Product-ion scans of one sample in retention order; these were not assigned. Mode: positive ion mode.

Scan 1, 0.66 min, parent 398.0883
| m/z | rel. int. |
|---|---|
| 77.943 | 5 |
| 157.990 | 5 |
| 199.016 | 15 |
| 283.026 | 4 |
| 301.036 | 15 |
| 311.730 | 7 |
| 311.768 | 8 |
| 311.796 | 6 |
| 313.035 | 7 |
| 398.088 | 100 |

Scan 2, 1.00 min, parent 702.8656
| m/z | rel. int. |
|---|---|
| 90.977 | 39 |
| 158.964 | 51 |
| 226.952 | 100 |
| 294.938 | 5 |
| 362.926 | 19 |
| 430.914 | 6 |

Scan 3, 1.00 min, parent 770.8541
| m/z | rel. int. |
|---|---|
| 90.977 | 35 |
| 158.964 | 48 |
| 226.952 | 100 |
| 294.939 | 3 |
| 362.927 | 19 |
| 430.914 | 11 |

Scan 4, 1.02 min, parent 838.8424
| m/z | rel. int. |
|---|---|
| 90.977 | 30 |
| 158.964 | 43 |
| 226.952 | 100 |
| 294.940 | 4 |
| 362.926 | 22 |
| 430.913 | 19 |

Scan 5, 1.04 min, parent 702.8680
| m/z | rel. int. |
|---|---|
| 90.977 | 37 |
| 158.964 | 42 |
| 226.952 | 100 |
| 294.939 | 6 |
| 362.926 | 21 |
| 430.914 | 8 |

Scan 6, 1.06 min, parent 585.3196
| m/z | rel. int. |
|---|---|
| 285.102 | 2 |
| 303.112 | 2 |
| 368.176 | 9 |
| 385.203 | 13 |
| 425.198 | 5 |
| 439.213 | 8 |
| 467.208 | 10 |
| 567.306 | 2 |
| 568.292 | 4 |
| 585.319 | 100 |

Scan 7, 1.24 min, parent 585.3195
| m/z | rel. int. |
|---|---|
| 303.114 | 3 |
| 311.749 | 3 |
| 311.782 | 3 |
| 368.176 | 8 |
| 385.203 | 11 |
| 425.198 | 3 |
| 439.214 | 8 |
| 467.210 | 10 |
| 568.288 | 3 |
| 585.319 | 100 |

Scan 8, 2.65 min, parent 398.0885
| m/z | rel. int. |
|---|---|
| 77.927 | 5 |
| 77.938 | 6 |
| 185.001 | 7 |
| 199.016 | 18 |
| 241.014 | 5 |
| 301.036 | 14 |
| 311.705 | 6 |
| 311.749 | 8 |
| 311.778 | 5 |
| 398.088 | 100 |

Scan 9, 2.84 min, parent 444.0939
| m/z | rel. int. |
|---|---|
| 157.990 | 3 |
| 199.017 | 15 |
| 241.015 | 3 |
| 266.059 | 3 |
| 283.027 | 5 |
| 301.036 | 10 |
| 313.036 | 4 |
| 333.027 | 3 |
| 398.089 | 100 |
| 403.094 | 5 |

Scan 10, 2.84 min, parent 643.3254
| m/z | rel. int. |
|---|---|
| 77.941 | 3 |
| 311.744 | 4 |
| 425.198 | 5 |
| 443.207 | 8 |
| 490.263 | 5 |
| 508.271 | 11 |
| 525.216 | 4 |
| 525.299 | 7 |
| 543.308 | 32 |
| 643.325 | 100 |

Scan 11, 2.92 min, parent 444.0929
| m/z | rel. int. |
|---|---|
| 157.990 | 5 |
| 199.017 | 13 |
| 216.019 | 4 |
| 241.013 | 4 |
| 283.026 | 5 |
| 301.035 | 13 |
| 309.040 | 5 |
| 313.035 | 4 |
| 398.089 | 100 |
| 403.094 | 6 |

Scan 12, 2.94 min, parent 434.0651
| m/z | rel. int. |
|---|---|
| 157.991 | 4 |
| 182.014 | 3 |
| 199.017 | 12 |
| 283.026 | 3 |
| 301.035 | 12 |
| 309.041 | 3 |
| 311.788 | 3 |
| 313.036 | 4 |
| 333.028 | 5 |
| 398.089 | 100 |

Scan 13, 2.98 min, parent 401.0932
| m/z | rel. int. |
|---|---|
| 140.996 | 12 |
| 181.029 | 13 |
| 225.017 | 11 |
| 226.052 | 11 |
| 281.091 | 31 |
| 323.102 | 22 |
| 341.115 | 21 |
| 373.103 | 11 |
| 383.124 | 100 |
| 401.094 | 91 |

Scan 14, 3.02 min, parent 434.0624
| m/z | rel. int. |
|---|---|
| 166.990 | 2 |
| 185.001 | 4 |
| 199.017 | 12 |
| 241.013 | 3 |
| 283.025 | 3 |
| 301.035 | 10 |
| 313.036 | 3 |
| 333.025 | 4 |
| 396.093 | 3 |
| 398.088 | 100 |

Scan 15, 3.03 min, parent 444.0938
| m/z | rel. int. |
|---|---|
| 157.990 | 4 |
| 185.001 | 3 |
| 199.017 | 11 |
| 283.023 | 4 |
| 301.036 | 15 |
| 309.040 | 4 |
| 313.035 | 5 |
| 333.026 | 4 |
| 398.088 | 100 |
| 403.094 | 4 |

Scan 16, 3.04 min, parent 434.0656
| m/z | rel. int. |
|---|---|
| 157.990 | 3 |
| 199.017 | 10 |
| 201.032 | 2 |
| 241.015 | 4 |
| 283.026 | 5 |
| 301.035 | 12 |
| 309.041 | 3 |
| 313.036 | 4 |
| 333.025 | 3 |
| 398.088 | 100 |

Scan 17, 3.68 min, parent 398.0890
| m/z | rel. int. |
|---|---|
| 77.952 | 5 |
| 157.990 | 5 |
| 166.990 | 4 |
| 199.016 | 15 |
| 266.058 | 4 |
| 283.025 | 6 |
| 301.035 | 15 |
| 311.767 | 6 |
| 311.804 | 7 |
| 398.088 | 100 |

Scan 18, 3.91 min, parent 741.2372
| m/z | rel. int. |
|---|---|
| 199.017 | 9 |
| 201.033 | 16 |
| 370.094 | 21 |
| 397.071 | 10 |
| 398.088 | 23 |
| 427.116 | 11 |
| 455.110 | 12 |
| 541.155 | 14 |
| 569.154 | 36 |
| 741.236 | 100 |

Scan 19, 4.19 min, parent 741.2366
| m/z | rel. int. |
|---|---|
| 199.017 | 10 |
| 201.032 | 12 |
| 370.093 | 23 |
| 398.088 | 26 |
| 455.111 | 12 |
| 512.135 | 8 |
| 541.157 | 10 |
| 569.154 | 26 |
| 713.240 | 10 |
| 741.238 | 100 |

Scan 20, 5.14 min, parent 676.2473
| m/z | rel. int. |
|---|---|
| 77.953 | 7 |
| 77.957 | 9 |
| 83.888 | 5 |
| 311.759 | 6 |
| 311.822 | 13 |
| 311.852 | 9 |
| 406.819 | 6 |
| 483.398 | 8 |
| 640.306 | 16 |
| 676.249 | 100 |

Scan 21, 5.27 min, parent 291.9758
| m/z | rel. int. |
|---|---|
| 223.013 | 100 |
| 224.993 | 20 |
| 240.966 | 11 |
| 241.024 | 76 |
| 242.944 | 13 |
| 243.002 | 13 |
| 251.008 | 54 |
| 252.928 | 74 |
| 268.960 | 74 |
| 269.019 | 19 |

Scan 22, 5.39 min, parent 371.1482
| m/z | rel. int. |
|---|---|
| 113.035 | 5 |
| 212.057 | 10 |
| 212.959 | 6 |
| 230.068 | 5 |
| 256.014 | 5 |
| 257.078 | 22 |
| 258.062 | 100 |
| 307.129 | 6 |
| 325.141 | 51 |
| 371.146 | 15 |

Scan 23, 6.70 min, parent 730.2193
| m/z | rel. int. |
|---|---|
| 77.959 | 4 |
| 77.964 | 8 |
| 77.968 | 6 |
| 311.784 | 5 |
| 311.829 | 12 |
| 311.870 | 12 |
| 511.167 | 7 |
| 577.175 | 7 |
| 594.205 | 10 |
| 730.218 | 100 |

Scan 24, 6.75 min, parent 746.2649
| m/z | rel. int. |
|---|---|
| 77.969 | 6 |
| 77.973 | 6 |
| 311.854 | 7 |
| 311.885 | 8 |
| 373.184 | 14 |
| 430.207 | 44 |
| 474.233 | 100 |
| 566.221 | 7 |
| 610.250 | 67 |
| 746.265 | 81 |

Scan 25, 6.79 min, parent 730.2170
| m/z | rel. int. |
|---|---|
| 77.971 | 10 |
| 77.974 | 7 |
| 141.103 | 8 |
| 298.297 | 5 |
| 311.879 | 11 |
| 311.907 | 8 |
| 511.162 | 10 |
| 533.142 | 5 |
| 577.176 | 7 |
| 730.217 | 100 |

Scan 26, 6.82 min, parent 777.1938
| m/z | rel. int. |
|---|---|
| 378.098 | 14 |
| 379.108 | 20 |
| 405.125 | 24 |
| 462.144 | 31 |
| 540.132 | 50 |
| 597.152 | 100 |
| 623.166 | 10 |
| 641.178 | 53 |
| 733.167 | 12 |
| 777.194 | 43 |

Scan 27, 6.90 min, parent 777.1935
| m/z | rel. int. |
|---|---|
| 348.064 | 14 |
| 404.117 | 18 |
| 405.123 | 20 |
| 462.146 | 26 |
| 488.122 | 7 |
| 540.132 | 31 |
| 597.152 | 100 |
| 641.179 | 21 |
| 733.174 | 17 |
| 777.195 | 20 |

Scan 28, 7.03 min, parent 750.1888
| m/z | rel. int. |
|---|---|
| 96.081 | 3 |
| 456.065 | 4 |
| 458.083 | 3 |
| 495.114 | 7 |
| 496.098 | 3 |
| 513.125 | 65 |
| 531.136 | 31 |
| 549.150 | 3 |
| 557.117 | 3 |
| 750.189 | 100 |

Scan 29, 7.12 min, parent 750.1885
| m/z | rel. int. |
|---|---|
| 96.082 | 3 |
| 122.123 | 4 |
| 412.752 | 3 |
| 456.067 | 3 |
| 495.116 | 5 |
| 513.126 | 55 |
| 531.137 | 28 |
| 549.144 | 4 |
| 597.151 | 3 |
| 750.189 | 100 |

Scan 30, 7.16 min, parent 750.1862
| m/z | rel. int. |
|---|---|
| 77.963 | 6 |
| 311.832 | 8 |
| 311.862 | 10 |
| 311.891 | 8 |
| 430.084 | 6 |
| 495.114 | 5 |
| 513.125 | 55 |
| 531.137 | 29 |
| 596.158 | 6 |
| 750.189 | 100 |

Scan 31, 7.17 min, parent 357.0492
| m/z | rel. int. |
|---|---|
| 77.964 | 7 |
| 91.058 | 100 |
| 298.032 | 13 |
| 301.925 | 8 |
| 314.934 | 55 |
| 324.987 | 31 |
| 332.945 | 47 |
| 333.951 | 9 |
| 341.018 | 10 |
| 342.998 | 25 |

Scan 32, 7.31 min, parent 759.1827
| m/z | rel. int. |
|---|---|
| 77.963 | 10 |
| 311.832 | 13 |
| 311.863 | 11 |
| 348.064 | 21 |
| 361.098 | 11 |
| 404.114 | 23 |
| 405.122 | 37 |
| 540.127 | 13 |
| 623.168 | 76 |
| 759.183 | 100 |

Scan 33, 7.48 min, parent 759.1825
| m/z | rel. int. |
|---|---|
| 194.081 | 5 |
| 347.057 | 6 |
| 348.065 | 18 |
| 361.098 | 8 |
| 365.067 | 5 |
| 404.115 | 22 |
| 405.122 | 35 |
| 540.134 | 11 |
| 623.168 | 69 |
| 759.183 | 100 |

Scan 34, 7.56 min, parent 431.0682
| m/z | rel. int. |
|---|---|
| 80.949 | 2 |
| 91.058 | 68 |
| 114.074 | 4 |
| 133.065 | 4 |
| 326.965 | 3 |
| 344.976 | 100 |
| 399.003 | 4 |
| 415.037 | 24 |

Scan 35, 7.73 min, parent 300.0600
| m/z | rel. int. |
|---|---|
| 77.959 | 4 |
| 77.963 | 3 |
| 235.870 | 3 |
| 259.130 | 3 |
| 269.997 | 6 |
| 282.051 | 13 |
| 284.029 | 8 |
| 284.052 | 8 |
| 286.028 | 19 |
| 300.062 | 100 |

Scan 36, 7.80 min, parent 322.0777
| m/z | rel. int. |
|---|---|
| 266.999 | 3 |
| 281.051 | 16 |
| 283.030 | 15 |
| 299.062 | 100 |

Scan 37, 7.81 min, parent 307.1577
| m/z | rel. int. |
|---|---|
| 213.006 | 23 |
| 214.986 | 45 |
| 219.989 | 33 |
| 229.002 | 100 |
| 230.981 | 15 |
| 247.012 | 19 |
| 255.053 | 18 |
| 257.033 | 33 |
| 261.015 | 22 |
| 307.158 | 47 |

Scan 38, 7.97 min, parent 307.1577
| m/z | rel. int. |
|---|---|
| 213.006 | 21 |
| 214.986 | 40 |
| 219.989 | 12 |
| 229.002 | 100 |
| 230.981 | 13 |
| 239.058 | 14 |
| 247.012 | 18 |
| 255.053 | 18 |
| 257.032 | 30 |
| 307.158 | 42 |

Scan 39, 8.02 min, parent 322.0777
| m/z | rel. int. |
|---|---|
| 263.237 | 3 |
| 267.000 | 4 |
| 281.051 | 14 |
| 283.030 | 14 |
| 299.062 | 100 |

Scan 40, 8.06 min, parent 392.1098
| m/z | rel. int. |
|---|---|
| 167.055 | 32 |
| 223.064 | 33 |
| 224.065 | 61 |
| 225.062 | 60 |
| 226.043 | 53 |
| 226.063 | 48 |
| 227.040 | 66 |
| 228.042 | 70 |
| 301.059 | 43 |
| 302.060 | 100 |

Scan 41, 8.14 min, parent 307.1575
| m/z | rel. int. |
|---|---|
| 213.006 | 20 |
| 214.986 | 42 |
| 229.002 | 100 |
| 230.981 | 14 |
| 232.996 | 13 |
| 241.038 | 12 |
| 247.012 | 15 |
| 255.054 | 21 |
| 257.033 | 31 |
| 307.158 | 41 |

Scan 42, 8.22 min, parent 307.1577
| m/z | rel. int. |
|---|---|
| 213.006 | 23 |
| 214.986 | 42 |
| 229.001 | 100 |
| 230.981 | 12 |
| 239.059 | 14 |
| 241.038 | 12 |
| 247.012 | 15 |
| 255.053 | 20 |
| 257.032 | 29 |
| 307.157 | 47 |

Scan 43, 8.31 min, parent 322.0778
| m/z | rel. int. |
|---|---|
| 77.950 | 3 |
| 77.954 | 2 |
| 97.102 | 2 |
| 267.001 | 3 |
| 281.051 | 15 |
| 283.031 | 17 |
| 299.062 | 100 |
| 311.794 | 5 |
| 311.826 | 2 |

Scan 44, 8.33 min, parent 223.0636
| m/z | rel. int. |
|---|---|
| 80.949 | 12 |
| 82.946 | 20 |
| 149.023 | 44 |
| 177.055 | 19 |
| 209.011 | 12 |
| 223.063 | 100 |

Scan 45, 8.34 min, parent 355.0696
| m/z | rel. int. |
|---|---|
| 91.058 | 82 |
| 95.016 | 26 |
| 137.024 | 38 |
| 268.979 | 23 |
| 285.010 | 100 |
| 311.809 | 14 |
| 311.839 | 15 |
| 314.216 | 24 |
| 332.306 | 25 |
| 355.070 | 85 |

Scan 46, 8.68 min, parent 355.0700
| m/z | rel. int. |
|---|---|
| 75.027 | 5 |
| 91.058 | 45 |
| 137.023 | 10 |
| 226.054 | 4 |
| 268.979 | 16 |
| 285.010 | 59 |
| 303.020 | 10 |
| 308.902 | 5 |
| 332.306 | 6 |
| 355.070 | 100 |

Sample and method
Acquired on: Q Exactive
Sample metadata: run type: standard; dose: 100 uM iron; ph: 2; material: siderophore standard mixture
Dataset: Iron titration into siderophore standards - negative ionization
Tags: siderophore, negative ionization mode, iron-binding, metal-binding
